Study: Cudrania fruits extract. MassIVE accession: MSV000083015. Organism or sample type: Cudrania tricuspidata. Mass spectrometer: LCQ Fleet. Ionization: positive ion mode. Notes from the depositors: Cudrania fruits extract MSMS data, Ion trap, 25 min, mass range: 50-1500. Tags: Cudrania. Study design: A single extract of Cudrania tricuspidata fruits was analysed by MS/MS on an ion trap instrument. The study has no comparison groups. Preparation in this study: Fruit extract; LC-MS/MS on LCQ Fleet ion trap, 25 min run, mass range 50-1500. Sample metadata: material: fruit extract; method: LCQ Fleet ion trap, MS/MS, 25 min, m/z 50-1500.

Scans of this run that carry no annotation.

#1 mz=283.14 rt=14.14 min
[255.10] 100
[165.01] 99
[283.14] 57
[227.15] 24
[120.90] 23
[199.05] 17
[183.11] 13
[237.20] 11
[265.21] 11
[181.08] 7
[136.92] 6
[118.93] 5
[171.07] 5
[229.18] 5
[209.10] 5
[122.89] 4
[213.08] 4
[161.03] 4
[239.30] 4
[140.99] 4
[157.03] 3
[187.04] 3
[159.01] 3
[241.00] 2

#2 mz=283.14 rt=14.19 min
[164.99] 100
[255.24] 97
[283.13] 45
[120.92] 15
[227.12] 14
[265.19] 13
[199.15] 12
[237.23] 8
[181.04] 7
[183.08] 7
[171.04] 6
[229.08] 6
[209.09] 5
[187.01] 4
[143.13] 4
[137.00] 3
[119.03] 3
[256.16] 3
[213.04] 3
[226.49] 2

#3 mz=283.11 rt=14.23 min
[255.11] 100
[164.99] 93
[283.11] 33
[120.98] 21
[227.10] 19
[199.14] 15
[237.19] 14
[229.12] 12
[265.14] 12
[171.00] 11
[183.01] 10
[209.07] 8
[118.96] 7
[136.93] 5
[122.93] 4
[181.06] 4
[185.19] 3
[186.95] 3
[213.08] 2
[211.03] 2
[241.15] 2
[173.02] 2
[161.09] 2
[165.86] 2

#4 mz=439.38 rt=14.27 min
[311.16] 100
[365.26] 72
[421.42] 33
[353.26] 29
[379.24] 22
[383.31] 18
[347.22] 17
[312.25] 16
[366.28] 14
[367.27] 13
[339.19] 9
[422.47] 9
[393.42] 8
[354.36] 7
[380.33] 4
[325.09] 3
[348.22] 3
[368.39] 3
[384.29] 2

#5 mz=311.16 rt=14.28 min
[293.16] 100
[177.04] 57
[265.20] 49
[255.19] 47
[283.19] 36
[227.22] 32
[311.26] 26
[195.02] 20
[209.21] 16
[237.17] 16
[181.05] 15
[134.92] 14
[294.24] 10
[257.23] 10
[153.06] 9
[229.20] 8
[239.23] 8
[199.01] 7
[284.16] 7
[136.93] 7
[178.04] 4
[106.98] 3
[256.16] 3
[201.13] 3
[167.15] 3
[109.08] 3
[189.08] 3
[143.01] 2

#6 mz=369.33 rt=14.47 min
[313.18] 100
[351.27] 92
[297.13] 60
[309.18] 27
[352.35] 18
[298.21] 10
[323.33] 6
[310.23] 4

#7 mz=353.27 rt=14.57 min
[299.15] 100
[335.24] 69
[311.21] 59
[325.22] 39
[338.25] 17
[300.19] 15
[336.34] 13
[283.13] 11
[219.17] 10
[312.24] 10
[324.13] 8
[326.31] 8
[297.23] 8
[307.25] 4
[339.31] 3
[287.25] 2

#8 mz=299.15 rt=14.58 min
[164.92] 100
[271.20] 78
[281.05] 64
[243.18] 61
[299.20] 41
[253.19] 32
[215.21] 24
[257.19] 19
[272.24] 17
[136.99] 15
[282.20] 9
[166.02] 8
[254.14] 8
[197.02] 6
[227.12] 6
[229.05] 6
[244.11] 6
[182.91] 5
[201.18] 5
[245.21] 5
[225.16] 5
[258.30] 4
[225.86] 4
[269.58] 4
[263.24] 3
[134.95] 3
[217.01] 3
[132.93] 3

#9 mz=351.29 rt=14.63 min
[297.16] 100
[333.32] 77
[309.19] 60
[323.22] 33
[336.26] 24
[281.20] 10
[322.22] 9
[295.31] 9
[351.32] 3
[305.25] 2
[285.18] 2

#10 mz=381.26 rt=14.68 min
[311.16] 100
[339.18] 65
[353.25] 51
[323.16] 39
[381.37] 13
[366.17] 12
[363.32] 12
[325.20] 5
[312.18] 4
[229.12] 2
[335.34] 2
[299.29] 2

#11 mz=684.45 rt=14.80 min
[429.32] 100
[358.97] 37
[355.26] 20
[341.15] 9
[358.33] 8
[325.16] 5
[269.02] 3
[666.95] 3
[285.08] 2
[299.06] 2

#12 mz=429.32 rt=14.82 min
[358.94] 100
[341.13] 19
[358.33] 12
[343.10] 3

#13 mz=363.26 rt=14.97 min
[188.95] 100
[295.21] 51
[279.22] 18
[335.34] 13
[243.12] 12
[289.09] 10
[345.32] 9
[307.25] 9
[363.42] 8
[207.04] 6
[147.00] 4
[201.13] 3
[161.10] 3
[251.16] 2
[175.05] 2

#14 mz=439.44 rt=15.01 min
[383.25] 100
[421.34] 52
[365.31] 23
[367.33] 4

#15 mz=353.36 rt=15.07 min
[261.26] 100
[243.23] 36
[335.46] 26
[279.34] 16
[263.28] 6
[163.15] 5
[317.47] 5
[177.13] 4
[173.13] 4
[149.04] 4
[135.12] 3
[151.09] 3
[161.01] 3
[137.05] 2
[187.19] 2
[297.36] 2
[165.02] 2
[245.21] 2
[159.04] 2

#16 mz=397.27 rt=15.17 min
[325.19] 100
[323.25] 49
[339.24] 35
[365.23] 23
[337.24] 11
[283.13] 8
[379.35] 8
[307.24] 4
[347.36] 2

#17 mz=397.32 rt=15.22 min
[325.17] 100
[323.22] 48
[339.28] 38
[365.27] 23
[337.28] 10
[379.33] 8
[283.23] 8
[307.24] 2

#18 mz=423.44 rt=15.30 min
[295.17] 100
[349.26] 70
[337.23] 34
[405.39] 30
[363.36] 24
[367.29] 20
[296.16] 17
[331.20] 15
[350.28] 15
[351.25] 12
[377.34] 11
[323.16] 9
[406.36] 8
[338.36] 8
[364.34] 6
[368.37] 5
[332.25] 3
[352.30] 3
[309.31] 2
[307.16] 2
[378.29] 2

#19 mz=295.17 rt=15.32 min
[177.03] 100
[211.12] 57
[239.04] 45
[267.23] 43
[277.09] 31
[121.00] 25
[183.06] 24
[295.08] 23
[195.10] 20
[212.11] 13
[249.15] 13
[118.93] 12
[172.93] 11
[268.18] 10
[165.03] 10
[213.11] 9
[196.13] 8
[221.11] 8
[278.34] 7
[178.03] 7
[184.94] 7
[251.21] 6
[240.10] 6
[169.02] 6
[224.12] 3
[181.78] 3
[132.95] 3
[187.14] 3

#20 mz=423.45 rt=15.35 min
[295.15] 100
[349.28] 76
[337.24] 37
[405.36] 36
[363.29] 31
[367.29] 20
[296.23] 17
[350.27] 16
[331.21] 15
[351.31] 14
[377.31] 11
[323.18] 9
[338.35] 8
[406.39] 7
[364.34] 6
[309.29] 4
[368.29] 4
[332.33] 3
[352.34] 3
[378.51] 2

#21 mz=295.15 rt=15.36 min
[177.03] 100
[267.18] 48
[211.12] 46
[194.98] 38
[295.24] 36
[239.15] 30
[277.10] 27
[119.00] 19
[183.10] 18
[120.92] 18
[165.03] 8
[251.30] 7
[184.21] 7
[221.26] 7
[178.03] 7
[240.10] 6
[193.17] 6
[212.14] 6
[249.14] 5
[90.94] 5
[267.94] 5
[213.23] 4
[148.83] 4
[165.83] 4
[147.28] 3
[225.32] 3
[241.00] 3
[168.06] 2

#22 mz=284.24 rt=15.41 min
[166.02] 100
[256.11] 59
[255.09] 50
[266.13] 47
[267.18] 36
[184.07] 21
[268.27] 4
[167.02] 3
[257.32] 3
[211.13] 3
[227.23] 3
[137.95] 3
[212.28] 2

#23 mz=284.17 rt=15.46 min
[165.98] 100
[255.21] 62
[256.23] 47
[266.10] 44
[267.26] 33
[184.10] 23
[268.21] 6
[211.88] 4
[137.90] 4
[257.13] 4
[240.22] 4
[227.28] 3
[166.96] 3
[269.04] 2

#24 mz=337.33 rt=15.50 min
[319.20] 100
[322.18] 24
[320.23] 20
[175.03] 8
[134.98] 8
[263.21] 7
[291.20] 6
[219.03] 6
[323.32] 5
[201.01] 4
[309.31] 3
[281.30] 3
[245.13] 3
[283.23] 2

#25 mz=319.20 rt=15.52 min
[201.10] 100
[301.21] 67
[319.31] 38
[291.30] 37
[263.26] 33
[145.05] 19
[245.28] 19
[197.06] 16
[273.26] 16
[202.12] 13
[302.24] 13
[248.17] 11
[173.06] 6
[171.02] 6
[275.17] 6
[274.31] 5
[264.31] 5
[292.30] 5
[277.21] 5
[235.18] 4
[304.35] 4
[217.26] 4
[246.16] 4
[276.27] 4
[233.21] 3
[204.04] 2
[115.00] 2
[232.16] 2

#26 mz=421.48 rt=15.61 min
[406.35] 100
[247.11] 71
[363.27] 57
[421.35] 37
[407.41] 28
[307.19] 16
[403.33] 13
[301.19] 12
[350.32] 12
[337.20] 11
[405.64] 11
[248.20] 11
[347.27] 10
[364.34] 10
[393.37] 8
[283.22] 8
[335.30] 7
[391.32] 7
[265.10] 6
[205.07] 6
[349.30] 6
[365.25] 5
[404.36] 5
[345.29] 4
[323.25] 4
[295.24] 3
[348.49] 3
[309.28] 3

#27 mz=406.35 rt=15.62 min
[363.28] 100
[350.13] 33
[391.38] 17
[364.33] 14
[307.10] 14
[345.28] 6
[351.28] 5
[333.19] 3
[321.16] 3
[373.29] 2
[346.39] 2

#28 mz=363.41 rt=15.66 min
[188.93] 100
[279.10] 17
[295.19] 15
[363.35] 14
[243.11] 13
[307.22] 12
[335.22] 11
[190.05] 10
[207.02] 7
[289.18] 7
[345.24] 7
[251.18] 5
[280.16] 5
[147.04] 4
[175.03] 3
[161.02] 3
[308.19] 3
[336.29] 3
[290.25] 3
[227.05] 2

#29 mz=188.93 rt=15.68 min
[161.00] 100
[92.91] 40
[132.92] 20
[121.02] 9
[189.26] 6
[104.86] 6
[64.78] 2

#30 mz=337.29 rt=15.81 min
[283.13] 100
[319.22] 64
[295.14] 53
[309.29] 29
[322.20] 15
[284.12] 15
[320.26] 12
[267.12] 11
[296.18] 10
[308.16] 9
[281.24] 6
[310.22] 6
[271.17] 4
[291.21] 4
[323.28] 3
